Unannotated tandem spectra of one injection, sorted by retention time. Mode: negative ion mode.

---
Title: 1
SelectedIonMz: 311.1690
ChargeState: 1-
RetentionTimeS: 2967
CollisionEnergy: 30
data:
- [69.4926, 15]
- [91.5758, 48]
- [100.5270, 17]
- [101.5244, 18]
- [107.6189, 16]
- [111.6704, 16]
- [111.7413, 15]
- [182.7544, 18]
- [183.0107, 89]
- [311.1685, 999]

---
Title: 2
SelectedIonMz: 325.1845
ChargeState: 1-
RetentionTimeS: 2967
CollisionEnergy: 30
data:
- [50.9633, 17]
- [145.1881, 19]
- [183.0110, 65]
- [221.8187, 19]
- [279.8573, 46]
- [325.1844, 999]

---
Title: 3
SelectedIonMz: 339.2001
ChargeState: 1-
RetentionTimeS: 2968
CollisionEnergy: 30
data:
- [66.6331, 25]
- [68.6540, 28]
- [72.5448, 34]
- [91.5747, 113]
- [183.0111, 95]
- [218.3109, 36]
- [296.3591, 31]
- [339.2000, 999]

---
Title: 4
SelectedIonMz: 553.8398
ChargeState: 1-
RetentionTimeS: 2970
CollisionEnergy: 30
data:
- [52.7045, 199]
- [91.5770, 999]
- [97.9049, 258]
- [169.5631, 263]
- [219.0902, 252]
- [264.9376, 252]

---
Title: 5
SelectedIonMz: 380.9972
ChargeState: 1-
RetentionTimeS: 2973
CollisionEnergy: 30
data:
- [86.8705, 335]
- [91.5740, 999]
- [107.6137, 334]
- [186.5652, 450]
- [197.3012, 375]
- [217.6850, 363]
- [340.7531, 450]

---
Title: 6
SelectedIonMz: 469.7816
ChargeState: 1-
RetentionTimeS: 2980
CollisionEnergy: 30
data:
- [53.2802, 379]
- [54.6365, 317]
- [91.5771, 999]
- [114.6518, 435]
- [145.7499, 489]
- [192.1034, 410]
- [279.7697, 460]
- [283.7995, 840]
- [351.5661, 440]

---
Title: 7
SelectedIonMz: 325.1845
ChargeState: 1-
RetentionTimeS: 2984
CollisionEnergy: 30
data:
- [96.9848, 17]
- [149.0397, 19]
- [183.0112, 83]
- [279.8571, 37]
- [284.9895, 22]
- [310.1791, 20]
- [325.1840, 999]

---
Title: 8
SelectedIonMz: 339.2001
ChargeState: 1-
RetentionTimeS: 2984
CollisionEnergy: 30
data:
- [183.0114, 62]
- [204.9594, 31]
- [215.9539, 25]
- [276.1213, 31]
- [329.6660, 26]
- [339.2001, 999]

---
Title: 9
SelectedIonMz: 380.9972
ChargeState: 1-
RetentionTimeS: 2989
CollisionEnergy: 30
data:
- [84.0177, 953]
- [84.0677, 700]
- [91.0616, 811]
- [115.0361, 716]
- [204.9249, 854]
- [227.2139, 903]
- [230.9855, 955]
- [278.6931, 999]

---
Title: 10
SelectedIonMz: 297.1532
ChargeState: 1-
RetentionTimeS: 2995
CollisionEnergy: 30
data:
- [66.9479, 39]
- [94.9936, 91]
- [109.0184, 47]
- [144.9905, 130]
- [183.0114, 85]
- [297.1524, 999]

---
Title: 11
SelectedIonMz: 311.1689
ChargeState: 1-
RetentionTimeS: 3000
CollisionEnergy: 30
data:
- [107.9481, 17]
- [147.0068, 17]
- [183.0113, 59]
- [262.8927, 19]
- [311.1687, 999]

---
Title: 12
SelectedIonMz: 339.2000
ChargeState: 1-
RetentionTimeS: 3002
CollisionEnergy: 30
data:
- [60.9651, 25]
- [146.9372, 30]
- [183.0112, 72]
- [235.2645, 43]
- [339.2000, 999]

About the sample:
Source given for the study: Reticulitermes speratus
MS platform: Q Exactive
This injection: organism: Reticulitermes speratus; tissue: Queen food; isolate: QF_MT552
